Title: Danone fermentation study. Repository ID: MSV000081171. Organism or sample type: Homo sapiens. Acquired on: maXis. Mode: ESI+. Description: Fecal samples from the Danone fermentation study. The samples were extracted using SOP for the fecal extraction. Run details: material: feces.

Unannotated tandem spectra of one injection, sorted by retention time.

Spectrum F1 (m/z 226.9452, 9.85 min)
<mz_array>90.9764 144.0980 158.9634 159.9696 184.2078</mz_array>
<intensity_array>100 3 46 3 8</intensity_array>

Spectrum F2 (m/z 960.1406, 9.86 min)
<mz_array>81.0326 87.0429 216.9216 226.9489 913.6173 936.6381 937.1432 937.6265 937.6785 957.1597 957.3084 957.6610 958.1829 960.1417</mz_array>
<intensity_array>2 3 3 6 2 9 9 4 2 5 3 5 4 100</intensity_array>

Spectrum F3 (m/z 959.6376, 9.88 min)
<mz_array>87.0453 158.9612 226.9516 337.1025 352.9003 362.9241 936.6282 937.1478 937.6365 938.1561 956.7518 957.1554 957.6627 959.6396</mz_array>
<intensity_array>3 3 6 3 3 3 7 11 10 2 2 4 9 100</intensity_array>

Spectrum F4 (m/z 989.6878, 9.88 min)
<mz_array>158.9647 216.9194 217.0847 226.9485 937.6219 959.6420 960.1458 960.6549 961.1694 961.6851 966.1567 987.2033 987.7150 989.6913</mz_array>
<intensity_array>12 5 5 16 6 23 14 21 9 5 5 5 6 100</intensity_array>

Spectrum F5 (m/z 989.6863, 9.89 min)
<mz_array>117.0911 158.9641 216.9228 226.9503 243.9398 337.1055 430.9169 937.1212 959.6472 960.1522 960.6713 961.1583 987.1957 989.6879</mz_array>
<intensity_array>4 11 4 27 4 4 5 4 18 12 9 8 4 100</intensity_array>

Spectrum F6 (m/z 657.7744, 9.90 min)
<mz_array>81.0331 99.0806 158.9617 200.1156 216.9230 218.9224 226.9478 295.8630 351.7317 362.9157 373.2522 561.3691 655.4159 657.7723</mz_array>
<intensity_array>9 8 16 8 12 8 7 8 7 7 10 7 11 100</intensity_array>

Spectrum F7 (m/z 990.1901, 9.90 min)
<mz_array>158.9615 226.9492 362.9208 430.9085 959.6536 960.1412 960.6532 961.1733 961.6727 986.7043 987.2308 988.2043 988.6822 990.1915</mz_array>
<intensity_array>3 8 3 4 3 10 6 5 4 3 3 4 27 100</intensity_array>

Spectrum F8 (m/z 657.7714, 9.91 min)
<mz_array>81.0324 175.1298 184.8857 185.1167 215.1625 216.9218 226.9515 284.9115 420.8907 456.8473 458.3061 654.4236 655.9371 657.7740</mz_array>
<intensity_array>8 9 8 8 8 12 20 7 9 8 6 9 7 100</intensity_array>

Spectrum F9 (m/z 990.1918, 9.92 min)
<mz_array>158.9645 226.9498 430.9124 959.6519 960.1370 960.6456 961.1677 986.1888 987.2028 987.7155 988.2271 988.3046 988.6711 990.1907</mz_array>
<intensity_array>2 7 3 3 5 2 3 2 7 7 3 1 17 100</intensity_array>

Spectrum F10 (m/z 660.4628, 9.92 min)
<mz_array>90.9786 117.0882 158.9633 175.1331 186.1223 226.9474 371.2484 447.2949 503.3172 525.3541 657.4389 657.7738 658.1098 658.4515</mz_array>
<intensity_array>13 17 15 13 18 12 16 14 13 19 88 100 59 45</intensity_array>

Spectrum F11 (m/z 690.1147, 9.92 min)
<mz_array>87.0420 158.9665 216.9220 226.9477 352.8966 666.7772 667.1154 667.4553 667.7855 668.1247 668.4591 686.4475 686.7927 688.4669</mz_array>
<intensity_array>7 15 12 22 7 10 11 100 89 47 29 23 13 6</intensity_array>

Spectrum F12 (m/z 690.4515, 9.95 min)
<mz_array>226.9525 352.8972 662.3065 666.7783 667.1205 667.4539 667.7297 667.7914 668.1216 668.4611 668.7902 686.7901 687.1352 687.4398</mz_array>
<intensity_array>9 7 4 6 6 90 8 100 59 45 16 9 6 7</intensity_array>

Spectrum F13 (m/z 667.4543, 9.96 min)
<mz_array>99.0797 117.0883 158.9646 226.9524 305.8647 362.9249 371.2427 409.2689 430.9105 467.3080 554.3737 621.4141 665.8003 667.4554</mz_array>
<intensity_array>1 1 1 4 1 2 1 1 2 1 1 1 1 100</intensity_array>

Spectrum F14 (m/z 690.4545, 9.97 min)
<mz_array>226.9523 420.8792 663.9614 666.7714 667.1072 667.4556 667.7888 668.1242 668.4656 668.8003 686.7874 687.1103 687.4513 690.4619</mz_array>
<intensity_array>8 5 4 10 10 91 100 49 16 8 5 7 5 4</intensity_array>

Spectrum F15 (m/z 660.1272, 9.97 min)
<mz_array>117.0890 175.1335 184.8900 186.1178 226.9456 228.8157 247.8299 252.8759 267.1741 438.2852 467.3116 657.4421 657.7709 658.1048</mz_array>
<intensity_array>17 17 15 15 20 18 18 15 16 23 20 100 56 43</intensity_array>

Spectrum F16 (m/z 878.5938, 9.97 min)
<mz_array>182.8878 200.9505 216.9200 226.9507 265.9595 362.9239 667.4411 844.0931 845.0601 855.5917 856.0921 875.2929 876.1406 878.5944</mz_array>
<intensity_array>7 11 8 27 6 9 6 6 10 12 6 7 7 100</intensity_array>

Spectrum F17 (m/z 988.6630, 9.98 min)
<mz_array>117.0903 158.9620 226.9509 619.4103 621.4197 853.5744 911.6199 959.6259 965.6465 966.1531 966.6631 986.1827 986.6801 988.6624</mz_array>
<intensity_array>4 4 11 3 5 3 3 4 5 8 7 5 6 100</intensity_array>

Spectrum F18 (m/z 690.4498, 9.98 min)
<mz_array>226.9486 666.7759 667.1105 667.4575 667.7934 668.1246 668.4587 668.8077 669.1471 686.8033 687.1254</mz_array>
<intensity_array>5 11 10 100 72 43 18 8 3 7 4</intensity_array>

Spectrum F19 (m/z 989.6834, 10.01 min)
<mz_array>87.0451 226.9536 853.5834 937.1375 965.6541 966.1656 966.6553 967.1734 986.1959 986.6842 987.2074 987.7082 988.0742 989.6818</mz_array>
<intensity_array>1 3 1 1 2 2 2 1 2 1 4 2 1 100</intensity_array>

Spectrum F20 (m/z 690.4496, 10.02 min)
<mz_array>158.9649 226.9497 666.7808 667.1108 667.4536 667.7893 668.1236 668.4581 668.7928 686.8221 687.1371 687.4724</mz_array>
<intensity_array>4 6 7 16 92 100 55 33 11 4 8 4</intensity_array>

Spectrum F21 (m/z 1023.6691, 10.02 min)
<mz_array>226.9494 365.1287 430.9081 965.6581 988.5913 988.6635 989.1687 989.6818 990.1857 990.6049 990.6906 991.1980 991.6918 1019.2095</mz_array>
<intensity_array>45 10 16 8 7 48 36 87 100 9 45 17 13 7</intensity_array>

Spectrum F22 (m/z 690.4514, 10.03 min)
<mz_array>158.9629 226.9532 666.7767 667.1086 667.4561 667.7914 668.0567 668.1227 668.4611 668.7908 686.4170 686.7958 687.1312 687.4712</mz_array>
<intensity_array>3 6 9 7 76 100 4 61 22 11 4 9 12 6</intensity_array>

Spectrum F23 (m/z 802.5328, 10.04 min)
<mz_array>90.9766 158.9632 226.9501 362.9340 430.9206 498.8943 634.8710 667.4657 734.6169 779.8332 799.5173 799.5627 800.5532 802.5385</mz_array>
<intensity_array>10 11 69 10 15 6 6 9 6 7 8 11 15 100</intensity_array>

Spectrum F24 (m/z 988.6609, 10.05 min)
<mz_array>87.0432 158.9609 226.9518 389.2463 563.3798 787.8315 911.6366 965.6585 966.1575 966.6558 967.1559 986.1789 986.6794 988.6605</mz_array>
<intensity_array>3 4 12 2 2 2 3 9 10 7 3 8 6 100</intensity_array>

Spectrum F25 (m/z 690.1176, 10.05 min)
<mz_array>226.9512 352.8959 666.7760 667.1112 667.4551 667.7912 668.1248 668.4639 668.7960 686.4582 686.7990 687.1393 687.4611 687.8088</mz_array>
<intensity_array>5 4 4 11 100 86 51 25 8 18 21 9 10 5</intensity_array>

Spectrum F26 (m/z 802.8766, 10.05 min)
<mz_array>90.9750 158.9637 226.9515 362.9290 430.9100 486.0781 498.9032 667.4738 799.5338 799.5926 800.3278 800.5453 801.2360 802.8731</mz_array>
<intensity_array>14 24 100 13 25 8 20 7 7 8 6 15 8 65</intensity_array>

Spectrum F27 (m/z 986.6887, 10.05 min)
<mz_array>87.0436 200.9521 226.9519 362.9193 563.3790 719.4897 737.4925 795.5267 799.5146 965.6618 966.1561 966.6596 967.1745 986.6752</mz_array>
<intensity_array>44 30 100 44 27 23 32 26 22 96 83 72 35 47</intensity_array>

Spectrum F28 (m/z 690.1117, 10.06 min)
<mz_array>226.9513 666.7739 667.1054 667.4568 667.7899 668.1238 668.4562 668.7913 686.4579 686.7977 687.1354 687.4662 687.8057</mz_array>
<intensity_array>4 12 9 86 100 53 25 9 24 30 31 18 8</intensity_array>

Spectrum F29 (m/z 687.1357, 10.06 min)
<mz_array>158.9646 226.9536 662.4587 666.7731 667.1047 667.3426 667.4518 667.7881 668.1285 668.4578 668.7793 684.4586 685.4354 687.1447</mz_array>
<intensity_array>6 15 4 15 6 4 66 100 30 25 5 6 38 28</intensity_array>

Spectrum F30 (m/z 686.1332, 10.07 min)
<mz_array>226.9470 352.8877 666.7732 667.1161 667.4529 667.7913 667.9286 668.1213 668.4695 668.8062 683.4410 684.4242 684.4850 686.1294</mz_array>
<intensity_array>13 6 13 12 100 72 6 46 15 6 7 7 12 35</intensity_array>
